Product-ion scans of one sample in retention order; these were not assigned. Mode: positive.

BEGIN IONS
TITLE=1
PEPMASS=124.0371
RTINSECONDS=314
84.958 24
88.024 46
96.042 15
104.015 39
112.030 44
117.890 26
124.040 100
END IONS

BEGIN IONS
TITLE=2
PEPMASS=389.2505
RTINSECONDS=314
125.105 8
131.011 8
133.103 8
151.115 5
170.130 6
193.143 6
197.123 6
222.968 6
228.067 5
245.137 6
267.141 6
269.143 7
275.001 6
277.064 5
324.253 6
347.951 6
349.247 5
360.042 6
386.185 5
387.194 5
387.240 25
389.250 100
END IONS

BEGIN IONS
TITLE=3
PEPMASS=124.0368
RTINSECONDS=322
84.961 24
114.037 29
124.039 100
END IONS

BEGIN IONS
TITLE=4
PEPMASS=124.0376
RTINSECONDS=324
80.051 38
84.964 23
114.969 26
124.039 100
END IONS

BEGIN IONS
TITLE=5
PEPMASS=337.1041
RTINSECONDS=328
80.936 10
161.097 10
169.012 13
187.141 9
189.165 16
193.004 18
209.063 10
220.964 9
235.974 9
237.999 11
248.984 9
252.120 10
257.028 9
257.087 9
265.065 10
287.099 9
289.022 11
299.203 12
316.119 9
327.030 9
335.220 11
337.109 100
END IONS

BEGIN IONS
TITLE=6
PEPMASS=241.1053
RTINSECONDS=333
106.035 6
117.055 8
119.087 5
140.111 5
180.963 6
183.106 8
185.027 8
203.078 8
217.765 6
223.107 5
225.128 4
239.042 5
241.104 100
END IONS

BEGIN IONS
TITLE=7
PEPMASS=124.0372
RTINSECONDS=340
81.044 100
END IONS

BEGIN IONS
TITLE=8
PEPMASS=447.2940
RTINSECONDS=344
116.973 4
149.005 5
168.933 7
189.033 5
208.094 6
208.250 4
233.018 6
275.966 5
308.750 5
310.976 7
338.215 5
339.006 8
350.970 6
357.022 7
361.035 5
377.971 7
387.979 5
425.123 5
426.440 6
445.227 5
445.304 6
447.294 100
END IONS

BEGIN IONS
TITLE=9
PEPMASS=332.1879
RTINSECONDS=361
88.040 7
93.064 7
119.088 8
127.039 8
149.059 35
153.067 8
154.120 8
165.005 11
167.072 10
212.107 28
214.005 9
230.110 9
234.202 8
238.962 8
247.091 7
254.248 7
255.194 8
261.064 12
287.206 10
291.349 8
299.084 8
332.191 100
END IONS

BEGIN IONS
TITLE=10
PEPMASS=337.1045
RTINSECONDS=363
117.068 10
123.078 9
140.067 9
173.127 8
208.054 8
224.931 10
238.989 13
243.027 10
256.985 8
261.970 8
270.143 9
275.072 9
281.095 13
292.910 10
299.016 8
300.151 9
306.966 9
310.307 10
317.210 27
318.063 8
335.289 8
337.106 100
END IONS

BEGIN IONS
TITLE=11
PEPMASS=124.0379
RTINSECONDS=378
80.052 20
124.039 100
END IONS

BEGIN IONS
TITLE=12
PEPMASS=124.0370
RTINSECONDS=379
80.050 21
108.136 45
124.039 100
END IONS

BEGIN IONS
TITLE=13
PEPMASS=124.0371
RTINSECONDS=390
80.050 40
84.948 22
112.030 54
124.038 100
END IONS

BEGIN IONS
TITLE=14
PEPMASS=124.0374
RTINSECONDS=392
80.049 39
84.960 30
106.033 34
107.020 50
124.038 100
END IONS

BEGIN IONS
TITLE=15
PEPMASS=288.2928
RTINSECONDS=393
85.104 9
104.084 5
106.054 11
106.088 39
163.007 10
165.169 7
166.074 5
171.057 14
207.055 6
222.041 10
228.916 12
236.900 12
240.903 4
242.952 6
246.124 8
264.088 9
264.909 5
270.150 11
286.755 4
288.290 100
END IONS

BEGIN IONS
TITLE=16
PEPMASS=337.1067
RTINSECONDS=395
157.063 10
162.092 8
166.916 11
200.007 25
223.000 13
232.975 19
235.957 15
265.057 12
278.993 8
286.300 22
295.188 12
299.119 9
299.729 12
304.133 16
311.066 11
327.978 9
335.235 6
337.103 100
END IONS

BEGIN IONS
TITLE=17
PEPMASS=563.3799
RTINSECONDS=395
104.109 4
138.915 3
140.072 3
154.948 4
169.022 4
184.052 4
199.100 3
278.957 4
344.142 3
395.485 4
408.997 4
417.011 5
437.076 4
438.345 3
472.026 5
492.351 3
500.734 5
542.326 19
543.323 9
544.359 4
560.468 7
563.379 100
END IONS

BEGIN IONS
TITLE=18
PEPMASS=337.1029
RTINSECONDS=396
133.068 9
147.925 9
162.126 16
199.987 7
202.954 12
238.735 5
240.934 6
251.067 9
266.864 9
267.012 9
270.981 6
292.992 15
312.162 15
317.142 9
337.105 100
END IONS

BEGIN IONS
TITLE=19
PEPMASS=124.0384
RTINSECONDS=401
84.960 11
106.082 15
114.964 10
122.021 15
124.041 100
END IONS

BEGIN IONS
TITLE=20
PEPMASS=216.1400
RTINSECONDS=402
102.988 9
115.955 8
120.047 8
125.102 13
144.081 5
168.011 7
169.019 7
177.008 6
186.090 5
187.099 6
187.239 6
188.111 6
193.006 14
195.012 8
201.023 7
205.098 12
216.139 100
END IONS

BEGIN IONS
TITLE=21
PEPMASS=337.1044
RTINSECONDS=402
89.060 11
99.081 12
107.046 10
179.030 16
183.018 10
215.061 10
225.109 11
233.013 9
246.156 9
248.141 9
259.961 13
263.930 11
265.081 10
291.051 14
302.220 11
306.669 13
316.129 11
331.143 9
331.209 9
335.119 9
335.216 10
337.107 100
END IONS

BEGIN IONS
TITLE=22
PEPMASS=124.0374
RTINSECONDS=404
79.021 16
106.005 15
108.962 17
124.040 100
END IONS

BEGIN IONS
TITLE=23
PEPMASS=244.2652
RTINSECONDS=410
90.998 4
112.049 5
156.897 5
172.030 5
184.988 3
186.929 3
190.878 6
200.092 11
204.961 6
211.092 4
215.013 4
238.042 4
244.266 100
END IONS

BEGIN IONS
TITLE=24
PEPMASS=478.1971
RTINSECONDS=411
109.103 7
157.090 8
216.924 7
239.148 6
246.760 8
251.118 9
275.141 6
278.137 10
297.124 24
304.126 21
312.074 7
316.025 8
333.006 8
343.128 12
358.146 7
450.210 30
451.198 7
458.334 7
460.188 16
462.116 6
463.169 6
478.197 100
END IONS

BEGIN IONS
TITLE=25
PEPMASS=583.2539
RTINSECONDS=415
104.106 5
155.009 5
159.042 5
184.078 13
219.007 6
251.123 8
260.980 6
284.120 11
343.128 14
356.977 5
370.948 5
402.182 5
410.233 5
450.179 5
450.976 5
479.185 6
495.208 8
513.274 6
566.322 15
567.338 12
568.272 8
583.252 100
END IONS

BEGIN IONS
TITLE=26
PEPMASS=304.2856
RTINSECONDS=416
110.028 7
119.156 7
122.076 9
124.845 10
158.929 7
173.134 11
173.159 11
187.083 14
193.074 5
203.004 9
205.018 11
205.959 8
210.980 7
219.182 6
244.212 6
246.993 6
252.029 6
256.257 4
257.030 6
267.121 6
282.086 12
304.289 100
END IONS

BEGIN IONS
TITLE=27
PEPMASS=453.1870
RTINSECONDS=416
147.967 8
165.034 9
189.020 8
220.962 10
265.972 11
285.134 11
299.115 12
324.942 8
340.237 10
345.294 9
350.804 8
355.819 9
358.876 8
370.128 12
406.142 10
407.044 8
408.947 8
410.097 10
420.211 9
427.839 11
451.283 15
453.192 100
END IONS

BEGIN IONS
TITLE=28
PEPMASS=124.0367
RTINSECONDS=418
88.012 100
109.016 88
END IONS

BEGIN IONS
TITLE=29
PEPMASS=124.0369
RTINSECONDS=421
84.960 100
112.028 38
113.070 28
124.039 96
END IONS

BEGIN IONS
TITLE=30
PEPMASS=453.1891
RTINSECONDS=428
86.033 7
159.081 7
168.071 11
173.098 5
176.026 6
228.134 8
272.873 8
274.292 6
275.041 5
294.959 6
322.893 6
325.998 7
337.183 5
343.936 7
353.224 5
359.248 6
383.927 6
387.190 9
415.319 6
420.081 6
442.226 8
453.188 100
END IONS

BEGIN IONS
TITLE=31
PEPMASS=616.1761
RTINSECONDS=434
117.073 4
119.077 5
173.098 4
199.075 5
301.207 4
331.138 4
351.092 4
437.195 8
438.195 6
461.123 5
484.122 4
496.149 5
497.141 18
498.086 4
498.150 18
499.154 9
500.118 5
557.164 48
558.168 14
614.180 12
614.473 4
616.176 100
END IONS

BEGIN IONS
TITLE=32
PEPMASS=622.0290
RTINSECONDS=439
165.007 3
165.958 3
191.961 3
245.941 5
247.935 4
252.082 4
254.017 4
277.043 4
287.951 4
329.947 4
331.956 5
353.948 4
359.256 5
389.020 3
393.971 8
395.971 3
413.973 4
429.192 4
467.838 5
540.010 12
559.033 3
622.027 100
END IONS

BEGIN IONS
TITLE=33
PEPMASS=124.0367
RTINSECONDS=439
123.054 100
124.040 43
124.057 22
END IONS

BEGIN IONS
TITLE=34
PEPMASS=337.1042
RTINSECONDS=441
93.068 14
152.952 11
154.996 16
253.034 9
273.992 16
286.112 11
289.210 9
315.188 14
318.101 12
318.289 8
332.231 7
335.220 98
335.296 9
337.104 100
END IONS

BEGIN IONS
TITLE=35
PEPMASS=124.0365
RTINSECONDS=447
96.045 24
96.912 16
124.040 100
END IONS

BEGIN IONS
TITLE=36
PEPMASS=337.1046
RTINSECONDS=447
89.060 8
119.088 9
149.948 12
155.015 9
167.993 11
195.105 8
224.168 11
232.890 8
238.994 9
242.048 9
266.973 9
267.981 12
276.878 12
285.206 8
296.091 12
315.899 9
317.171 14
331.220 12
335.128 8
335.220 63
335.298 9
337.106 100
END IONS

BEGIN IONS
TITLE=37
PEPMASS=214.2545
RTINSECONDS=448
83.086 6
143.958 6
149.132 6
149.936 6
161.999 8
167.143 8
171.076 5
191.950 8
193.036 15
195.133 8
214.256 100
END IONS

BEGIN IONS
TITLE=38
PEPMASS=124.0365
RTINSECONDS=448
84.960 33
124.040 100
END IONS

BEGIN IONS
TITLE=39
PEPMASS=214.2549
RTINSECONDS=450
81.072 9
85.102 10
95.085 6
112.085 12
125.994 12
131.934 11
143.998 11
162.006 9
173.100 11
174.998 13
190.004 7
214.257 100
END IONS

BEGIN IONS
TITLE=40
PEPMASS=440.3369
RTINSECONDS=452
83.079 3
85.031 15
95.051 3
130.003 4
137.129 4
149.129 4
165.161 2
173.133 2
216.013 2
220.005 4
237.226 3
300.266 3
301.288 2
304.141 3
306.072 2
337.106 3
339.668 3
388.203 2
415.010 2
438.202 11
438.319 5
440.335 100
END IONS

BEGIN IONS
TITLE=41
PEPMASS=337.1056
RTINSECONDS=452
132.003 5
132.911 7
145.106 6
184.991 5
197.088 4
213.037 6
217.025 5
223.012 4
236.127 4
239.088 4
258.911 5
264.889 5
284.932 4
292.175 4
294.851 4
309.131 4
319.284 8
321.181 4
335.014 5
335.160 8
335.213 13
337.102 100
END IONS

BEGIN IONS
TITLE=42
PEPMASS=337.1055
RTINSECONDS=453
112.926 6
131.083 11
133.100 8
140.074 8
171.120 8
203.001 11
206.871 8
208.886 7
215.010 7
222.095 9
234.167 8
265.871 6
267.000 8
290.949 9
292.875 13
295.980 10
306.135 13
311.191 9
321.274 13
335.166 8
335.225 15
337.109 100
END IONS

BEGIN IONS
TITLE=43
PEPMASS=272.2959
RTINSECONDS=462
116.864 8
119.091 8
133.069 7
171.024 9
192.969 6
209.001 6
211.169 9
215.095 9
219.099 10
226.901 7
237.994 9
253.052 6
260.006 7
270.289 7
272.293 100
END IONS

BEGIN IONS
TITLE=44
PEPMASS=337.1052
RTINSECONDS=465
139.041 15
141.069 9
154.940 8
159.106 8
187.036 10
189.163 11
190.969 9
219.136 12
222.928 9
229.982 11
233.070 9
262.897 10
275.199 11
280.971 9
284.024 9
301.213 30
306.001 9
307.133 10
310.962 13
314.940 20
335.259 9
337.104 100
END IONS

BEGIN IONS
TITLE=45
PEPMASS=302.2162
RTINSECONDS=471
83.086 5
88.043 5
121.101 5
136.933 6
151.145 4
184.076 5
189.150 5
198.041 5
198.224 25
224.106 5
228.979 8
229.015 5
229.975 4
239.173 4
254.289 4
256.215 22
278.903 4
281.053 5
283.276 6
284.296 8
285.189 6
302.216 100
END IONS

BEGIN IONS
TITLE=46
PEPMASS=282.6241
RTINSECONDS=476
95.085 25
118.917 28
119.015 15
119.087 19
133.070 30
136.930 100
148.893 22
154.941 65
158.936 22
172.953 38
185.085 23
186.975 15
190.957 53
192.960 24
197.922 15
211.969 16
228.979 32
232.974 15
243.135 33
246.987 27
267.101 23
268.089 17
END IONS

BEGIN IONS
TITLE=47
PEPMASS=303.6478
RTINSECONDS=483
107.072 64
109.063 67
118.922 79
124.997 97
128.146 64
180.998 67
183.964 79
190.965 76
193.037 85
222.007 82
228.978 76
230.029 76
238.169 73
240.099 73
242.186 82
249.056 91
262.046 100
274.022 91
275.127 88
277.181 79
284.287 73
301.229 73
END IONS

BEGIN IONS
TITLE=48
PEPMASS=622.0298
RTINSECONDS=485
210.925 4
217.225 5
246.916 5
248.970 4
267.109 6
287.954 5
290.930 5
291.942 5
323.257 4
345.115 4
350.977 4
351.970 5
352.976 4
393.971 7
415.975 7
500.707 5
529.010 5
540.010 13
573.404 5
584.232 5
588.005 4
622.030 100
END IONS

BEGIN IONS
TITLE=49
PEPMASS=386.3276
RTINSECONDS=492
85.028 13
86.038 5
133.066 13
134.069 3
172.953 3
211.004 3
229.119 3
243.235 4
268.865 3
275.078 3
279.088 4
280.267 4
297.989 3
304.897 3
326.117 3
327.258 5
335.211 4
336.005 5
345.072 6
369.128 3
384.004 3
386.325 100
END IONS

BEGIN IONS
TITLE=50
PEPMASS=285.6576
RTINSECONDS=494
104.108 55
112.121 25
131.005 26
136.933 54
152.061 40
166.065 60
172.953 45
180.959 44
184.070 69
185.082 29
185.943 25
190.927 26
199.983 24
201.052 31
216.982 33
252.059 39
255.002 33
267.902 37
276.848 29
277.152 100
278.051 28
278.154 25
END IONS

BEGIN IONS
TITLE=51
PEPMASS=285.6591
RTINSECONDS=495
112.992 51
131.000 35
141.036 26
163.014 27
169.932 34
172.960 25
180.957 85
184.076 78
209.185 25
225.070 33
242.287 31
244.138 25
249.185 25
267.923 38
268.149 47
269.141 31
276.049 30
276.808 42
276.850 58
276.892 31
277.152 100
278.204 27
END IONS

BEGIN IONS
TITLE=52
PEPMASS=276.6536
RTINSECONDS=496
104.099 53
127.146 37
134.051 35
138.964 37
147.061 43
159.115 40
161.155 48
162.949 25
166.968 38
174.963 43
180.961 28
184.079 100
191.142 38
213.917 38
214.945 25
219.144 43
223.102 28
226.004 38
229.190 40
240.097 50
256.006 57
275.110 37
END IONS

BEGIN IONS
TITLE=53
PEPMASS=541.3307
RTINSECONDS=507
86.099 8
104.107 67
105.111 6
146.984 11
184.076 23
209.015 6
254.991 5
333.656 5
339.221 7
339.293 29
340.291 9
475.211 16
485.265 94
486.269 28
498.495 6
501.223 5
504.277 5
504.342 12
507.505 7
512.298 7
538.344 8
541.332 100
END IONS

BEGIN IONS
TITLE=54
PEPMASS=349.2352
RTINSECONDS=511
115.060 6
136.933 6
177.867 6
179.099 5
196.122 14
203.996 8
227.004 9
259.149 8
263.115 7
266.883 6
291.249 6
294.136 8
296.980 5
299.007 10
303.224 5
310.929 6
316.278 6
330.262 6
336.380 8
347.152 5
347.230 5
349.236 100
END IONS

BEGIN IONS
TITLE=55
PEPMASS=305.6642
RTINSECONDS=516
88.044 53
93.070 53
104.108 81
107.084 57
118.914 57
139.032 47
149.012 45
154.936 47
157.100 76
162.944 71
172.911 41
184.080 100
198.968 64
200.130 45
210.970 67
223.085 41
228.983 79
230.990 43
240.101 78
265.072 55
287.860 50
288.132 52
END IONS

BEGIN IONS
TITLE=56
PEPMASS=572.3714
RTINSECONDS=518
125.002 8
166.968 6
173.089 6
184.075 100
262.032 6
289.206 8
313.282 7
321.935 10
343.998 7
350.975 7
375.935 7
389.311 9
410.956 7
412.083 10
430.211 8
480.738 7
537.006 7
554.373 7
556.363 6
563.287 6
568.923 7
572.369 75
END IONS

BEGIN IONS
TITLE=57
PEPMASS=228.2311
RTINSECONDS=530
85.006 6
117.070 9
180.988 6
204.968 7
206.009 11
228.233 100
END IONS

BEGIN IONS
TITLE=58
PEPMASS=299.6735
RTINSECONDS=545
95.068 36
112.993 29
136.040 32
139.130 38
145.102 42
158.926 36
184.070 55
184.109 37
187.059 33
193.040 34
216.977 41
240.102 44
244.022 34
258.255 41
259.165 30
268.263 32
278.991 38
281.243 37
281.913 53
282.168 58
291.176 36
299.674 100
END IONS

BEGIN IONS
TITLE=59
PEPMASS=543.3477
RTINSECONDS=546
86.103 7
104.109 54
177.000 7
184.076 8
216.986 11
247.929 7
341.188 8
342.309 12
346.163 7
365.130 7
381.221 7
447.219 6
487.280 63
488.286 24
498.490 16
500.799 6
507.470 11
510.013 8
514.811 6
540.282 6
540.316 8
543.343 100
END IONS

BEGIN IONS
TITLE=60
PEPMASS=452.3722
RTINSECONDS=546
85.026 11
89.061 7
111.116 7
136.930 7
138.025 8
198.058 8
244.971 10
263.242 12
281.167 7
283.189 8
288.122 13
299.080 7
309.215 8
311.184 9
323.044 8
337.211 7
341.238 8
424.790 8
424.984 8
432.765 11
450.421 12
452.372 100
END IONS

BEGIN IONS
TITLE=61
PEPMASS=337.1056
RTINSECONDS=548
89.061 26
101.997 10
125.026 9
134.001 7
142.992 10
151.096 31
153.121 5
165.092 16
171.136 14
179.091 10
192.072 10
196.196 7
199.935 8
230.974 9
274.109 11
277.000 17
289.148 12
294.997 6
318.312 6
331.212 9
335.248 14
337.101 100
END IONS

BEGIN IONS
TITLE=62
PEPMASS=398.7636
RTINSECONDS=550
86.091 11
95.951 14
119.089 13
125.005 13
129.092 19
163.016 25
171.052 17
199.040 14
199.112 14
319.208 16
331.216 13
331.979 12
337.204 100
338.205 74
350.195 15
355.223 21
356.225 15
358.107 12
375.887 12
379.272 12
397.261 12
398.764 37
END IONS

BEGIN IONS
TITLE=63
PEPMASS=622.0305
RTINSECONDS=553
104.108 6
124.003 4
184.072 10
264.036 4
283.095 4
287.912 4
287.950 5
311.953 4
317.206 4
331.956 5
351.958 5
373.224 5
393.971 5
413.973 4
415.978 6
475.986 6
488.236 5
533.229 5
540.020 4
577.531 4
619.381 7
622.028 100
END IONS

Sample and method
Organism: Mus musculus
MS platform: maXis
Material: placenta
Treatment: saline control
Title: CalTech murine model autism study
